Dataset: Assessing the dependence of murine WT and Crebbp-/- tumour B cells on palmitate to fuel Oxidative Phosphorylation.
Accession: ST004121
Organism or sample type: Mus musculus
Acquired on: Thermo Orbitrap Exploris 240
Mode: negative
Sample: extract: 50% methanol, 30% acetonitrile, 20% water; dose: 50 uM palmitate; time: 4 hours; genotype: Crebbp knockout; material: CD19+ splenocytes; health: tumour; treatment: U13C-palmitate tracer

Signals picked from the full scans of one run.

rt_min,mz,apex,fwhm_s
7.47,485.025,4.1e4,12
7.49,367.105,3.5e5,21
7.49,543.015,1.2e5,14
7.49,171.006,8.1e4,9
7.49,381.110,7.1e4,8
7.49,754.104,5.1e4,15
7.49,492.120,4.7e4,12
7.50,310.114,3.1e5,12
7.50,337.091,1.6e5,21
7.50,286.978,1.1e5,16
7.50,527.088,5.0e4,5
7.50,630.121,4.5e4,4
7.50,609.102,3.6e4,14
7.52,318.096,1.3e5,8
7.52,671.198,1.1e5,9
7.52,382.048,1.0e5,9
7.52,505.106,7.4e4,6
7.52,191.035,6.9e4,63
7.52,693.180,6.9e4,9
7.52,483.095,4.1e4,8
7.52,818.195,3.8e4,6
7.53,116.929,4.5e5,6
7.53,130.062,1.9e5,5
7.53,206.010,1.1e5,9
7.53,591.179,7.5e4,6
7.53,484.087,4.2e4,12
7.53,463.093,4.0e4,7
7.53,239.112,3.9e4,108
7.53,438.984,3.8e4,9
7.53,547.169,3.7e4,6
7.55,179.056,3.6e5,11
7.55,277.059,1.9e5,7
7.55,417.188,8.8e4,10
7.55,218.010,6.1e4,11
7.55,537.140,5.8e4,9
7.56,390.144,1.8e5,9
7.56,359.119,1.6e5,8
7.56,488.147,9.8e4,6
7.56,298.114,8.5e4,11
7.56,424.055,4.5e4,5
7.56,212.065,4.0e4,5
7.56,141.017,3.9e4,8
7.56,300.112,3.7e4,8
7.58,313.051,3.0e5,14
7.58,341.150,2.4e5,7
7.58,349.161,1.9e5,11
7.58,546.183,1.2e5,20
7.58,319.106,9.0e4,7
7.58,310.125,8.9e4,6
7.58,601.232,5.4e4,10
7.60,106.041,2.1e5,13
7.60,334.126,6.8e4,9
7.60,167.053,4.8e4,6
7.60,152.044,3.8e4,6
7.61,248.057,6.8e4,10
7.63,353.043,5.8e4,10
7.63,168.043,4.9e4,10
7.63,166.051,4.4e4,12
7.63,80.917,3.8e4,50
7.64,208.935,5.7e4,10
7.66,232.925,1.7e5,10
7.66,165.058,9.4e4,5
7.66,288.076,7.6e4,6
7.66,421.168,6.9e4,10
7.66,312.011,6.1e4,8
7.66,122.968,4.9e4,11
7.66,328.925,4.4e4,14
7.66,167.054,4.4e4,19
7.66,298.914,3.9e4,7
7.67,377.142,3.0e5,12
7.67,154.947,2.3e5,9
7.67,355.098,1.3e5,9
7.67,173.958,1.3e5,10
7.67,250.037,1.2e5,11
7.67,174.955,8.2e4,11
7.67,272.019,7.9e4,8
7.67,290.029,6.0e4,10
7.67,297.056,5.9e4,6
7.67,470.009,5.1e4,10
7.67,156.943,4.3e4,7
7.67,632.256,4.2e4,10
7.67,240.022,4.2e4,10
7.67,162.960,3.9e4,7
7.67,292.016,3.8e4,7
7.67,266.038,3.7e4,8
7.69,206.047,3.6e5,11
7.69,281.978,1.7e5,6
7.69,108.013,1.1e5,8
7.69,343.063,9.4e4,8
7.69,319.100,9.2e4,7
7.69,198.954,8.6e4,20
7.69,276.932,8.3e4,12
7.69,258.921,6.4e4,12
7.69,235.954,5.4e4,14
7.69,365.150,4.9e4,15
7.69,328.027,4.1e4,6
7.72,325.125,3.7e5,7
7.72,168.050,2.3e5,27
7.72,241.012,5.3e4,7
7.72,298.046,4.8e4,124
7.74,154.062,4.5e5,24
7.74,334.106,3.8e5,7
7.74,292.059,2.1e5,10
7.74,207.036,1.8e5,7
7.74,276.064,1.1e5,7
7.74,356.087,9.3e4,6
7.74,322.113,5.8e4,10
7.74,589.219,5.5e4,6
7.74,273.008,4.7e4,7
7.74,487.151,4.4e4,6
7.74,714.235,3.9e4,5
7.75,502.156,4.9e4,6
7.75,357.077,4.4e4,6
7.75,351.060,4.4e4,7
7.77,131.046,4.3e5,3
7.77,320.026,1.2e5,13
7.77,201.019,1.2e5,15
7.77,503.146,1.1e5,9
7.77,229.044,6.7e4,14
7.77,183.018,6.2e4,12
7.77,538.101,5.6e4,11
7.78,664.118,1.6e5,8
7.78,397.004,1.2e5,14
7.78,272.883,1.2e5,5
7.78,460.110,5.6e4,7
7.80,194.906,7.1e5,6
7.80,116.929,5.6e5,4
7.80,567.238,3.1e5,11
7.80,182.987,1.8e5,4
7.80,329.078,1.4e5,9
7.80,100.934,1.3e5,5
7.80,200.997,1.3e5,5
7.80,649.216,1.1e5,6
7.80,244.987,9.4e4,6
7.80,195.906,9.3e4,7
7.80,265.021,6.3e4,11
7.80,314.110,5.2e4,8
7.80,627.221,5.2e4,6
7.80,327.013,4.8e4,12
7.80,811.250,3.9e4,5
7.80,854.287,3.6e4,6
7.81,481.164,6.4e5,7
7.81,127.051,6.1e5,8
7.81,475.147,2.6e5,7
7.81,692.252,2.3e5,8
7.81,329.087,2.2e5,7
7.81,735.289,1.6e5,9
7.81,345.023,1.4e5,10
7.81,643.198,1.0e5,6
7.81,686.235,9.6e4,7
7.81,497.138,8.9e4,6
7.81,540.176,7.2e4,7
7.81,423.001,6.3e4,9
7.81,308.057,5.8e4,25
7.81,125.036,5.1e4,16
7.81,344.027,4.7e4,9
7.81,860.303,4.5e4,6
7.81,778.326,4.4e4,10
7.81,243.039,4.1e4,8
7.83,459.170,1.6e5,6
7.83,101.072,4.4e4,6
7.83,126.020,4.3e4,66
7.83,670.257,4.3e4,6
7.83,230.039,3.8e4,12
7.83,706.152,3.7e4,8
7.84,146.059,1.7e5,8
7.84,210.012,7.6e4,156
7.84,568.241,7.4e4,11
7.84,145.067,6.9e4,11
7.84,635.200,5.2e4,6
7.86,467.148,2.7e5,7
7.86,678.237,1.1e5,7
7.86,145.065,1.0e5,9
7.86,682.158,7.0e4,6
7.86,629.183,5.8e4,6
7.86,97.041,5.6e4,81
7.86,591.052,4.6e4,8
7.88,514.107,3.0e5,7
7.88,277.115,2.8e5,7
7.88,461.132,1.2e5,6
7.88,315.071,7.3e4,8
7.88,336.898,7.3e4,40
7.88,445.154,6.2e4,6
7.88,721.273,5.4e4,8
7.88,672.219,3.8e4,6
7.89,510.185,3.1e5,8
7.89,114.020,3.1e5,11
7.89,95.025,1.0e5,13
7.89,725.195,8.6e4,8
7.89,492.125,8.0e4,7
7.91,113.036,6.5e5,9
7.91,557.144,3.4e5,10
7.91,453.133,1.3e5,7
7.91,315.063,7.0e4,7
7.91,668.143,6.7e4,6
7.91,132.043,6.3e4,8
7.91,447.116,6.1e4,6
7.91,664.221,5.9e4,6
7.91,316.104,4.3e4,8
7.91,615.167,4.0e4,5
7.92,285.082,5.0e5,7
7.92,195.051,2.0e5,31
7.92,500.091,1.8e5,7
7.92,496.169,1.1e5,7
7.92,553.222,9.7e4,8
7.92,424.033,9.6e4,9
7.92,263.100,9.2e4,7
7.92,329.124,9.0e4,44
7.92,314.097,8.6e4,11
7.92,321.079,8.3e4,8
7.92,711.179,7.4e4,6
7.92,347.053,6.6e4,10
7.92,693.119,5.9e4,7
7.92,768.232,4.7e4,8
7.92,439.117,4.0e4,5
7.94,305.011,6.3e5,8
7.94,153.028,1.8e5,7
7.94,165.058,1.2e5,18
7.94,300.081,9.7e4,9
7.94,187.004,7.4e4,8
7.94,306.010,6.3e4,6
7.94,302.088,5.6e4,6
7.94,341.109,5.3e4,7
7.94,307.008,5.0e4,7
7.94,307.064,5.0e4,7
7.94,331.008,4.8e4,10
7.94,808.171,4.8e4,9
7.94,715.101,4.1e4,6
7.94,478.109,3.6e4,7
7.95,193.021,8.9e4,7
7.95,794.155,6.5e4,5
7.95,342.072,3.9e4,7
7.97,320.090,1.6e5,9
7.97,368.038,1.5e5,8
7.97,382.989,6.8e4,7
7.97,816.138,4.5e4,4
7.98,377.142,9.9e4,12
7.98,250.037,5.0e4,10
8.00,873.190,7.7e4,9
8.00,684.084,7.4e4,8
8.00,675.122,5.1e4,10
8.00,482.094,3.9e4,7
8.00,325.097,3.8e4,6
8.01,172.958,4.6e5,9
8.01,116.929,2.7e5,4
8.01,540.054,1.7e5,10
8.01,272.883,1.3e5,5
8.01,195.906,1.1e5,6
8.01,154.947,7.7e4,9
8.01,218.067,5.6e4,9
8.01,235.954,5.3e4,12
8.01,173.958,5.0e4,10
8.01,73.567,4.1e4,10
8.01,411.090,3.6e4,10
8.03,161.046,6.1e5,6
8.03,149.056,5.3e5,9
8.03,206.047,1.5e5,11
8.03,152.535,1.0e5,11
8.03,321.130,9.2e4,11
8.03,306.064,8.4e4,6
8.05,324.094,2.5e5,8
8.05,653.140,1.3e5,9
8.05,350.040,1.0e5,7
8.05,106.041,7.7e4,13
8.05,76.519,5.9e4,6
8.05,344.023,4.7e4,6
8.05,410.050,4.6e4,12
8.05,750.234,4.2e4,11
8.06,613.160,2.7e5,6
8.06,635.143,2.0e5,8
8.06,379.116,1.1e5,11
8.06,121.041,7.6e4,28
8.06,344.032,5.1e4,12
8.06,326.100,4.5e4,9
8.06,310.079,3.6e4,6
8.08,311.093,5.3e5,11
8.08,517.164,3.6e5,12
8.08,309.087,3.5e5,9
8.08,539.146,2.6e5,12
8.08,321.087,2.6e5,14
8.08,310.090,2.5e5,10
8.08,304.061,1.9e5,12
8.08,307.075,1.5e5,10
8.08,167.066,1.5e5,18
8.08,272.089,1.3e5,12
8.08,99.045,9.8e4,19
8.08,824.248,6.8e4,6
8.08,208.020,6.2e4,11
8.08,488.027,5.6e4,12
8.08,846.231,4.9e4,8
8.08,133.077,4.0e4,191
8.09,165.019,6.3e5,72
8.09,151.063,3.6e5,6
8.09,305.045,1.9e5,11
8.09,657.125,8.0e4,8
8.09,406.002,6.4e4,6
8.09,446.091,5.6e4,6
8.09,381.122,5.5e4,11
8.09,728.252,4.9e4,14
8.11,475.111,1.6e5,11
8.11,497.094,1.3e5,11
8.11,461.160,5.4e4,36
8.11,444.199,3.9e4,28
8.11,203.056,3.8e4,83
8.11,831.137,3.8e4,8
8.12,165.059,2.3e5,15
8.12,320.011,2.2e5,17
8.12,477.118,8.9e4,11
8.12,766.108,8.3e4,9
8.12,515.091,6.5e4,12
8.12,491.076,5.2e4,12
8.12,440.051,3.7e4,8
8.14,168.028,4.7e5,16
8.14,183.971,1.5e5,10
8.14,382.550,1.1e5,8
8.14,231.062,9.3e4,8
8.14,809.155,7.8e4,11
8.14,247.978,7.6e4,9
8.14,499.100,7.2e4,9
8.14,201.981,5.5e4,8
8.14,184.974,4.7e4,8
8.14,233.069,4.7e4,6
8.14,493.109,4.3e4,6
8.14,390.981,4.1e4,17
8.14,313.004,4.0e4,17
8.15,266.940,7.3e4,9
8.15,293.099,7.2e4,10
8.15,188.056,6.3e4,18
8.15,172.993,4.5e4,27
8.15,294.102,4.3e4,6
8.15,336.063,4.0e4,8
8.17,360.144,2.2e5,11
8.17,129.039,1.4e5,11
8.17,529.179,1.0e5,11
8.17,327.997,7.8e4,11
8.17,548.151,6.5e4,10
8.17,550.158,6.1e4,10
8.17,265.148,5.1e4,20
8.17,186.041,4.3e4,18
8.17,343.083,4.1e4,9
8.18,104.035,6.6e5,12
8.18,102.056,6.4e5,15
8.18,130.042,2.8e5,10
8.18,245.971,1.5e5,10
8.18,341.076,1.3e5,10
8.18,188.963,1.0e5,9
8.18,568.222,1.0e5,13
8.18,397.988,8.2e4,14
8.18,317.076,7.1e4,9
8.18,334.056,6.8e4,11
8.18,166.023,6.7e4,50
8.18,362.150,5.4e4,11
8.18,133.052,5.2e4,18
8.18,353.028,5.1e4,11
8.18,551.161,5.0e4,8
8.18,296.109,4.8e4,10
8.18,486.123,4.6e4,8
8.18,355.035,4.6e4,9
8.18,372.971,4.0e4,10
8.18,399.995,3.9e4,14
8.18,332.058,3.9e4,5
8.20,359.140,4.2e5,12
8.20,261.073,3.9e5,8
8.20,320.098,3.7e5,9
8.20,110.985,3.0e5,11
8.20,339.069,2.2e5,11
8.20,104.063,1.3e5,10
8.20,322.073,1.1e5,8
8.20,280.020,1.1e5,7
8.20,343.995,9.4e4,7
8.20,175.025,9.3e4,11
8.20,335.060,8.1e4,8
8.20,331.055,8.0e4,9
8.20,295.106,7.3e4,10
8.20,204.051,7.2e4,12
8.20,148.056,6.9e4,9
8.20,570.228,6.6e4,11
8.20,282.027,4.9e4,8
8.20,258.038,4.7e4,7
8.20,326.125,4.4e4,25
8.20,185.977,4.1e4,9
8.20,502.087,4.1e4,5
8.20,189.132,4.0e4,58
8.20,508.105,4.0e4,5
8.20,149.050,3.9e4,9
8.20,487.126,3.8e4,5
8.20,169.123,3.7e4,44
8.21,318.091,5.9e5,10
8.21,319.094,5.7e5,10
8.21,316.084,4.4e5,9
8.21,103.059,2.2e5,11
8.21,146.050,1.6e5,9
8.21,338.066,1.6e5,14
8.21,528.175,1.5e5,10
8.21,331.046,1.4e5,10
8.21,361.147,1.3e5,11
8.21,340.073,1.2e5,11
8.21,333.053,1.1e5,10
8.21,250.020,7.7e4,11
8.21,333.062,7.1e4,10
